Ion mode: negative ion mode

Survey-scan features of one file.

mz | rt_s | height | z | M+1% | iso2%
206.971 | 415 | 1.5e1 | - | - | -
134.989 | 415 | 1.2e1 | - | - | -
225.903 | 416 | 5.1e0 | - | - | -
117.928 | 416 | 1.5e1 | - | - | -
162.840 | 416 | 1.2e1 | - | - | -
101.941 | 416 | 6.1e0 | - | - | -
190.880 | 416 | 5.1e0 | - | - | -
103.920 | 417 | 1.4e1 | - | - | -
145.932 | 417 | 1.4e1 | - | - | -
114.936 | 417 | 7.1e0 | - | - | -
561.339 | 417 | 5.1e0 | - | - | -
479.259 | 418 | 1.7e1 | - | - | -
190.926 | 418 | 7.2e0 | - | - | -
122.891 | 418 | 6.1e0 | - | - | -
137.010 | 420 | 4.4e1 | - | - | -
141.873 | 420 | 7.9e0 | - | - | -
115.924 | 421 | 2.6e1 | - | - | -
187.853 | 421 | 5.7e0 | - | - | -
134.989 | 422 | 1.4e1 | - | - | -
117.928 | 423 | 1.8e1 | - | - | -
207.840 | 423 | 7.0e0 | - | - | -
151.927 | 424 | 4.1e0 | - | - | -
134.898 | 424 | 8.7e0 | - | - | -
123.906 | 424 | 7.1e0 | - | - | -
100.935 | 425 | 1.7e1 | - | - | -
103.916 | 425 | 1.3e1 | - | - | -
118.995 | 425 | 9.1e0 | - | - | -
125.935 | 426 | 7.1e0 | - | - | -
146.938 | 426 | 1.5e1 | - | - | -
183.013 | 427 | 1.1e1 | - | - | -
174.879 | 427 | 1.3e1 | - | - | -
170.832 | 428 | 6.1e0 | - | - | -
125.877 | 428 | 2.9e1 | - | - | -
103.925 | 429 | 1.3e1 | - | - | -
183.018 | 429 | 1.1e1 | - | - | -
123.902 | 429 | 8.2e0 | - | - | -
125.873 | 430 | 2.4e1 | - | - | -
262.863 | 430 | 5.1e0 | - | - | -
206.974 | 430 | 1.9e1 | - | - | -
173.871 | 430 | 9.1e0 | - | - | -
112.987 | 430 | 6.1e0 | - | - | -
114.933 | 431 | 1.1e1 | - | - | -
601.335 | 431 | 3.0e0 | - | - | -
145.933 | 434 | 1.2e1 | - | - | -
101.938 | 434 | 8.1e0 | - | - | -
104.926 | 434 | 4.1e0 | - | - | -
115.922 | 435 | 2.5e1 | - | - | -
173.875 | 435 | 1.2e1 | - | - | -
218.870 | 435 | 8.8e0 | - | - | -
123.902 | 435 | 7.1e0 | - | - | -
118.994 | 436 | 8.1e0 | - | - | -
162.846 | 436 | 7.3e0 | - | - | -
143.864 | 436 | 5.1e0 | - | - | -
112.983 | 436 | 4.1e0 | - | - | -
134.988 | 437 | 1.1e1 | - | - | -
751.415 | 437 | 6.1e0 | - | - | -
114.952 | 437 | 5.1e0 | - | - | -
103.923 | 437 | 1.5e1 | - | - | -
174.883 | 437 | 1.2e1 | - | - | -
102.950 | 438 | 2.7e1 | - | - | -
164.841 | 438 | 6.1e0 | - | - | -
125.938 | 439 | 7.1e0 | - | - | -
134.896 | 439 | 1.3e1 | - | - | -
162.988 | 440 | 1.3e1 | - | - | -
242.184 | 441 | 2.4e1 | - | - | -
123.907 | 441 | 9.1e0 | - | - | -
144.927 | 441 | 1.3e1 | - | - | -
119.000 | 442 | 6.2e0 | - | - | -
187.856 | 443 | 6.6e0 | - | - | -
143.867 | 443 | 4.1e0 | - | - | -
102.948 | 443 | 2.4e1 | - | - | -
161.862 | 443 | 6.1e0 | - | - | -
114.935 | 444 | 1.3e1 | - | - | -
101.941 | 444 | 9.1e0 | - | - | -
127.871 | 444 | 2.1e1 | - | - | -
178.867 | 444 | 4.1e0 | - | - | -
115.921 | 445 | 2.9e1 | - | - | -
503.322 | 445 | 6.1e0 | - | - | -
112.988 | 445 | 5.1e0 | - | - | -
160.849 | 445 | 9.8e0 | - | - | -
100.937 | 446 | 1.9e1 | - | - | -
118.994 | 446 | 1.1e1 | - | - | -
217.863 | 446 | 8.1e0 | - | - | -
125.877 | 447 | 2.5e1 | - | - | -
589.362 | 447 | 5.1e0 | - | - | -
103.919 | 449 | 1.4e1 | - | - | -
187.864 | 449 | 7.1e0 | - | - | -
145.929 | 450 | 1.3e1 | - | - | -
134.986 | 451 | 1.0e1 | - | - | -
135.907 | 451 | 7.1e0 | - | - | -
127.873 | 451 | 1.5e1 | - | - | -
174.878 | 452 | 1.2e1 | - | - | -
118.930 | 452 | 1.0e1 | - | - | -
160.847 | 452 | 9.1e0 | - | - | -
127.868 | 453 | 1.3e1 | - | - | -
114.938 | 453 | 9.1e0 | - | - | -
170.835 | 453 | 5.1e0 | - | - | -
102.950 | 455 | 2.9e1 | - | - | -
125.934 | 455 | 9.1e0 | - | - | -
146.942 | 456 | 1.6e1 | - | - | -
